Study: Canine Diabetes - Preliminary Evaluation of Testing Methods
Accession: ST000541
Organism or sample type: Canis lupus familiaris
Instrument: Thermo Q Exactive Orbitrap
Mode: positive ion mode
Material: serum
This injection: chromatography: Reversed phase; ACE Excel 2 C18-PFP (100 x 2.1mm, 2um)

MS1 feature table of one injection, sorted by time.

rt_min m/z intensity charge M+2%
6.09 166.0718 2.1e5 - -
6.10 408.1478 2.7e5 - -
6.10 307.0429 1.8e5 - -
6.10 262.1278 6.3e5 1 -
6.11 230.1385 2.8e5 1 -
6.15 156.1380 3.7e5 1 -
6.15 99.0138 1.9e5 - -
6.16 171.1122 2.6e5 - -
6.16 239.1018 1.7e5 - -
6.17 82.0221 1.7e5 - -
6.18 241.1539 1.3e6 1 -
6.18 125.0595 2.0e5 - -
6.18 89.5066 3.8e5 - -
6.18 279.1000 2.2e5 - -
6.18 124.0868 1.8e5 - -
6.19 97.5143 2.6e5 - -
6.19 158.0026 6.1e5 - -
6.19 183.0619 2.7e5 - -
6.19 99.0137 2.2e5 - -
6.19 132.0034 3.2e5 - -
6.19 186.9559 3.0e5 - -
6.19 79.0538 1.9e5 - -
6.21 89.5066 4.7e5 - -
6.21 84.0637 3.3e5 - -
6.21 111.5407 2.8e5 - -
6.21 155.0797 2.1e5 - -
6.21 167.0338 2.1e5 - -
6.21 171.1022 1.2e6 - -
6.21 77.0382 9.1e5 1 -
6.21 91.0534 7.2e5 - -
6.21 79.0539 3.8e5 - -
6.21 190.0851 2.8e5 - -
6.21 129.0545 1.8e5 - -
6.22 250.0378 9.7e5 - -
6.22 322.0541 3.6e5 - -
6.22 74.0234 2.0e5 - -
6.22 121.0648 1.7e5 - -
6.22 151.0345 2.9e5 - -
6.22 534.1885 2.2e5 - -
6.22 167.1435 2.0e5 - -
6.22 194.0887 1.7e5 - -
6.22 89.5066 5.3e5 - -
6.22 104.0616 3.3e5 - -
6.22 369.1102 2.5e5 - -
6.22 331.1639 1.7e5 - -
6.23 166.3101 8.1e5 - -
6.23 165.8598 5.0e5 - -
6.23 118.1226 4.2e5 - -
6.23 210.0506 3.6e5 - -
6.23 121.0774 2.6e5 - -
6.23 118.0648 2.6e5 - -
6.23 148.0754 2.4e5 - -
6.23 107.0488 1.1e6 - -
6.23 266.0098 2.2e5 - -
6.23 104.0574 2.1e5 - -
6.23 165.8660 5.0e5 - -
6.24 101.5276 1.9e5 - -
6.24 102.1276 6.3e5 - -
6.24 120.0473 2.2e5 - -
6.25 162.9977 5.2e5 - -
6.25 172.9561 2.6e5 - -
6.25 84.9595 3.9e5 - -
6.25 97.9913 3.3e5 - -
6.26 166.0257 4.4e5 - -
6.26 99.0136 2.3e5 - -
6.28 88.0232 7.1e5 - -
6.28 176.9715 2.1e5 - -
6.29 99.0138 2.3e5 - -
6.30 293.0736 2.3e5 1 -
6.31 271.0917 3.7e5 1 -
6.33 169.0968 3.0e5 - -
6.34 533.1595 5.4e5 1 4
6.34 257.0988 3.9e5 - -
6.34 141.0532 3.3e5 - -
6.34 302.0976 2.5e5 1 -
6.34 511.1777 2.4e5 1 -
6.34 186.0506 1.8e5 - -
6.34 395.1529 3.4e5 1 -
6.34 328.1380 1.8e5 1 -
6.35 158.9610 1.1e6 - -
6.36 82.5371 6.2e5 - -
6.36 161.0917 1.9e5 - -
6.37 195.0648 4.9e5 1 -
6.40 216.1225 2.2e5 1 -
6.43 185.6264 2.0e5 2 -
6.43 123.0803 3.2e5 - -
6.44 219.1334 2.0e5 - -
6.46 99.5122 4.2e5 - -
6.47 180.1015 4.3e5 - -
6.47 94.0649 1.8e5 - -
6.47 136.0755 7.5e5 1 -
6.47 231.0733 2.4e5 1 -
6.47 163.0863 2.0e5 1 -
6.47 120.0439 1.7e5 - -
6.48 202.1434 6.8e5 1 -
6.48 115.0389 1.7e5 - -
6.51 140.1067 1.8e5 - -
6.52 157.0832 1.1e6 1 -
6.53 228.1201 2.0e5 - -
6.53 206.1383 1.7e5 - -
6.54 143.0393 4.6e5 - -
6.55 186.1485 1.7e5 - -
6.56 208.0997 2.4e5 1 -
6.59 267.0766 2.0e5 - -
6.60 194.1171 1.3e6 - -
6.60 144.1016 2.9e5 - -
6.60 287.0728 5.7e5 1 -
6.60 282.1175 2.3e5 - -
6.60 171.1123 5.3e5 1 -
6.61 128.0542 2.1e5 - -
6.61 99.0804 2.6e5 - -
6.62 219.7113 9.9e5 - -
6.62 150.0490 5.3e5 2 -
6.62 119.0490 3.8e5 - -
6.62 170.5622 3.4e5 2 -
6.62 242.0991 3.1e5 1 -
6.62 159.0543 2.3e5 2 -
6.62 134.0445 2.5e5 - -
6.63 158.0809 1.1e6 1 -
6.63 180.0627 1.9e5 - -
6.64 212.1487 7.3e5 1 -
6.65 77.9986 1.7e5 - -
6.65 221.0914 5.2e5 1 4
6.66 100.5100 1.8e5 - -
6.66 211.1070 1.8e5 - -
6.68 137.0456 1.9e5 - -
6.70 100.1120 2.1e5 - -
6.71 298.1138 1.8e5 1 -
6.72 305.0848 1.1e6 1 3
6.72 283.1030 7.2e5 1 -
6.72 151.0611 7.0e5 1 -
6.72 216.1225 4.4e5 1 -
6.73 367.1491 4.9e5 1 -
6.73 227.1020 3.8e5 1 -
6.74 146.0809 2.5e5 - -
6.74 206.2061 3.0e5 - -
6.76 231.0833 3.9e5 1 -
6.76 209.1014 2.7e5 - -
6.77 100.0288 3.3e5 - -
6.79 189.1229 3.5e5 1 -
6.80 237.0863 6.3e5 1 -
6.81 286.1027 5.8e5 1 -
6.81 154.0608 4.1e5 - -
6.81 308.0844 1.9e5 - -
6.81 138.0912 9.4e5 1 -
6.81 99.0138 3.1e5 - -
6.81 180.1590 2.4e5 - -
6.81 152.1278 2.1e5 - -
6.82 231.1697 4.1e5 1 -
6.84 326.1451 2.2e5 1 -
6.85 174.1122 1.7e5 - -
6.86 221.0915 5.3e5 1 -
6.86 88.0757 2.3e5 - -
6.86 122.0963 2.1e5 - -
6.87 216.0661 1.9e5 - -
6.88 382.1698 1.2e6 1 4
6.88 251.0768 1.0e6 1 -
6.88 210.5619 9.6e5 2 -
6.88 220.1173 9.4e5 1 -
6.88 273.0587 7.3e5 1 -
6.88 137.0455 4.2e5 - -
6.88 231.0749 2.9e5 2 -
6.88 404.1518 2.2e5 1 -
6.88 210.1120 2.1e5 - -
6.89 311.1705 2.0e5 1 -
6.91 111.0437 4.5e5 1 -
6.91 212.2060 3.5e5 - -
6.91 129.0547 3.7e5 - -
6.91 230.1382 2.5e5 1 -
6.92 89.5067 8.7e5 - -
6.92 82.0222 3.6e5 - -
6.93 141.8066 2.0e5 - -
6.94 183.0988 7.2e5 1 -
6.94 143.1064 4.8e5 1 -
6.94 165.0542 1.8e5 - -
6.96 231.1334 6.2e5 1 -
6.96 189.1018 5.6e5 1 -
6.96 311.1229 4.5e5 1 -
6.98 279.0970 2.0e5 1 -
6.98 178.1223 4.8e5 - -
6.99 160.0965 5.6e5 1 -
6.99 195.1125 3.0e5 1 -
7.00 89.5067 8.4e5 - -
7.01 82.0221 3.8e5 - -
7.02 134.0444 2.1e5 - -
7.02 171.1124 4.3e5 1 -
7.02 183.0623 2.0e5 - -
7.03 82.0221 3.7e5 - -
7.03 97.5144 3.3e5 - -
7.03 312.1293 8.7e5 1 -
7.03 129.0547 3.3e5 - -
7.03 334.1113 2.2e5 1 -
7.04 134.0361 5.6e5 - -
7.04 111.0436 2.5e5 - -
7.04 122.5281 1.7e5 - -
7.04 248.1307 2.2e5 1 -
7.04 208.1327 2.0e5 - -
7.05 259.9910 2.1e5 - -
7.05 77.9985 1.8e5 - -
7.06 139.0514 5.9e5 - -
